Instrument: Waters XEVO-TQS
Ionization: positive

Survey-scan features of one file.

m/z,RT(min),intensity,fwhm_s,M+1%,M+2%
562.578,2.00,7.3e6,38,-,-
460.543,2.00,7.3e6,111,-,-
460.480,2.00,6.6e6,38,-,-
467.073,2.00,6.2e6,16,-,-
562.257,2.06,9.4e6,409,-,-
570.195,2.06,8.1e6,25,-,-
510.921,2.06,6.7e6,13,-,-
430.265,2.11,6.5e6,22,-,-
539.854,2.11,6.1e6,25,-,-
408.437,2.16,6.6e6,16,-,-
583.893,2.16,6.4e6,13,-,-
599.127,2.21,7.6e6,149,-,-
510.857,2.21,7.2e6,22,-,-
473.858,2.21,6.4e6,38,-,-
584.085,2.27,9.0e6,209,-,-
496.198,2.27,8.7e6,82,-,-
628.699,2.27,8.0e6,41,-,-
460.095,2.27,7.3e6,63,-,-
555.216,2.32,8.1e6,85,-,-
518.026,2.32,6.3e6,22,-,-
460.159,2.37,8.1e6,57,-,-
584.021,2.37,7.1e6,66,-,-
496.390,2.43,7.1e6,32,-,-
562.642,2.43,6.0e6,16,-,-
666.592,2.48,7.4e6,38,-,-
598.999,2.53,9.1e6,60,-,-
496.326,2.58,1.1e7,146,-,-
584.597,2.58,9.1e6,152,-,-
430.201,2.58,7.0e6,32,-,-
496.134,2.58,6.7e6,41,-,-
554.896,2.58,6.5e6,54,-,-
561.873,2.58,6.2e6,41,-,-
540.942,2.64,6.3e6,38,-,-
518.538,2.64,6.1e6,32,-,-
562.449,2.69,8.5e6,73,-,-
555.024,2.69,7.8e6,76,-,-
752.298,2.69,6.2e6,28,-,-
540.174,2.74,9.1e6,466,-,-
584.917,2.74,7.4e6,51,-,-
643.229,2.74,7.3e6,25,-,-
555.088,2.74,6.8e6,51,-,-
798.575,2.74,6.6e6,73,-,-
628.251,2.79,6.9e6,108,-,-
555.344,2.79,6.0e6,41,-,-
606.232,2.85,8.4e6,199,-,-
540.622,2.85,7.3e6,38,-,-
430.265,2.85,6.9e6,22,-,-
599.255,2.85,6.9e6,111,-,-
599.063,2.85,6.8e6,54,-,-
474.306,2.90,8.2e6,215,-,-
496.198,2.90,7.3e6,16,-,-
408.309,2.90,6.8e6,54,-,-
608.152,2.90,6.0e6,19,-,-
606.552,2.95,6.0e6,44,-,-
460.480,3.01,6.3e6,41,-,-
430.329,3.01,6.1e6,22,-,-
606.168,3.06,8.3e6,16,-,-
583.957,3.06,7.5e6,44,-,-
711.270,3.06,6.5e6,22,-,-
798.383,3.06,6.2e6,25,-,-
474.498,3.11,8.9e6,70,-,-
606.360,3.11,7.5e6,89,-,-
518.154,3.11,6.6e6,13,-,-
599.191,3.11,6.5e6,44,-,-
473.794,3.11,6.4e6,35,-,-
584.213,3.16,9.0e6,463,-,-
584.661,3.16,7.5e6,98,-,-
562.578,3.16,7.4e6,51,-,-
555.280,3.27,7.0e6,19,-,-
539.982,3.27,6.2e6,35,-,-
652.062,3.27,6.1e6,73,-,-
181.815,3.32,9.2e6,89,-,-
562.513,3.32,8.2e6,123,-,-
182.135,3.38,1.3e7,92,-,-
711.206,3.38,7.4e6,203,-,-
305.692,3.38,6.3e6,70,-,-
181.943,3.43,1.3e7,98,-,-
182.007,3.43,1.3e7,92,-,-
182.327,3.43,1.1e7,73,-,-
182.391,3.43,1.1e7,51,-,-
528.332,3.43,8.1e6,57,-,-
362.730,3.43,7.6e6,89,-,-
182.199,3.48,1.1e7,79,-,-
182.456,3.48,8.1e6,51,-,-
562.193,3.48,7.7e6,321,-,-
182.071,3.53,1.2e7,66,-,-
181.879,3.53,1.1e7,95,-,-
584.021,3.53,7.7e6,165,-,-
583.893,3.53,6.6e6,66,-,-
534.605,3.59,7.9e6,85,-,-
518.090,3.59,6.8e6,19,-,-
518.538,3.59,6.6e6,60,-,-
628.699,3.59,6.4e6,22,-,-
182.263,3.64,1.1e7,92,-,-
606.424,3.64,7.8e6,73,-,-
181.751,3.64,7.5e6,70,-,-
460.159,3.64,7.3e6,19,-,-
554.960,3.64,6.0e6,25,-,-
628.315,3.69,8.8e6,221,-,-
666.656,3.69,7.6e6,368,-,-
387.888,3.69,6.6e6,54,-,-
562.065,3.74,6.7e6,32,-,-
540.878,3.74,6.6e6,22,-,-
180.727,3.80,1.2e7,250,-,-
516.042,3.80,7.9e6,85,-,-
496.134,3.80,6.8e6,70,-,-
430.201,3.80,6.1e6,35,-,-
487.877,3.80,6.1e6,28,-,-
628.187,3.85,6.7e6,32,-,-
599.063,3.85,6.6e6,63,-,-
628.507,3.90,7.4e6,25,-,-
584.789,3.90,6.1e6,28,-,-
326.561,3.95,6.9e6,28,-,-
798.639,3.95,6.0e6,60,-,-
180.535,4.01,7.3e6,60,-,-
516.362,4.01,7.1e6,92,-,-
180.855,4.11,1.4e7,256,-,-
181.303,4.11,9.0e6,187,-,-
139.625,4.11,6.9e6,73,-,-
599.255,4.11,6.3e6,28,-,-
180.663,4.17,1.1e7,196,-,-
180.599,4.17,1.0e7,180,-,-
140.137,4.17,8.5e6,212,-,-
474.114,4.17,6.2e6,44,-,-
180.791,4.22,1.3e7,199,-,-
140.009,4.22,9.0e6,190,-,-
180.919,4.27,1.5e7,196,-,-
474.178,4.27,7.0e6,19,-,-
539.726,4.27,6.5e6,54,-,-
181.111,4.32,1.3e7,218,-,-
181.175,4.32,1.2e7,206,-,-
139.817,4.32,9.4e6,193,-,-
140.201,4.32,8.9e6,168,-,-
606.168,4.32,7.6e6,35,-,-
606.488,4.38,6.1e6,41,-,-
496.454,4.38,6.1e6,25,-,-
180.983,4.43,1.4e7,174,-,-
181.047,4.43,1.3e7,253,-,-
139.753,4.43,8.3e6,168,-,-
516.298,4.43,7.0e6,28,-,-
562.001,4.43,6.7e6,25,-,-
516.106,4.43,6.0e6,76,-,-
181.239,4.48,1.4e7,139,-,-
139.881,4.48,9.7e6,168,-,-
496.326,4.54,7.6e6,73,-,-
562.513,4.54,6.6e6,66,-,-
711.270,4.54,6.1e6,44,-,-
577.620,4.54,6.0e6,19,-,-
474.050,4.59,7.3e6,28,-,-
518.218,4.59,6.9e6,92,-,-
540.686,4.59,6.7e6,28,-,-
139.945,4.64,8.4e6,184,-,-
518.282,4.64,7.0e6,89,-,-
140.265,4.64,7.0e6,60,-,-
752.362,4.64,6.0e6,54,-,-
496.390,4.69,8.1e6,79,-,-
518.154,4.69,8.0e6,104,-,-
628.379,4.69,7.8e6,120,-,-
140.073,4.75,1.0e7,180,-,-
562.578,4.75,6.7e6,44,-,-
608.152,4.75,6.5e6,70,-,-
606.104,4.75,6.3e6,44,-,-
496.198,4.80,7.3e6,28,-,-
584.917,4.80,7.2e6,32,-,-
518.090,4.80,7.1e6,57,-,-
798.895,4.80,6.1e6,19,-,-
496.262,4.90,6.6e6,98,-,-
562.065,4.96,7.3e6,47,-,-
578.708,4.96,6.6e6,44,-,-
474.370,5.01,6.9e6,41,-,-
326.561,5.01,6.3e6,60,-,-
579.092,5.01,6.1e6,28,-,-
540.046,5.12,7.7e6,133,-,-
666.976,5.12,6.2e6,63,-,-
562.513,5.17,7.5e6,82,-,-
607.960,5.22,6.7e6,22,-,-
334.756,5.27,6.8e6,38,-,-
326.049,5.27,6.7e6,76,-,-
325.985,5.27,6.2e6,38,-,-
583.957,5.27,6.1e6,38,-,-
628.507,5.33,6.9e6,66,-,-
496.134,5.33,6.7e6,35,-,-
516.298,5.33,6.5e6,51,-,-
402.611,5.33,6.4e6,63,-,-
584.597,5.33,6.3e6,73,-,-
473.986,5.33,6.1e6,60,-,-
562.449,5.38,8.2e6,155,-,-
401.715,5.38,8.0e6,267,-,-
139.689,5.38,7.1e6,139,-,-
564.306,5.43,7.6e6,280,-,-
606.488,5.43,6.3e6,25,-,-
584.085,5.48,7.9e6,73,-,-
627.995,5.48,6.5e6,28,-,-
606.232,5.59,6.5e6,35,-,-
628.251,5.64,7.2e6,114,-,-
474.178,5.64,6.5e6,66,-,-
540.366,5.70,8.9e6,115,-,-
628.315,5.70,6.9e6,57,-,-
578.836,5.70,6.5e6,66,-,-
797.743,5.70,6.2e6,35,-,-
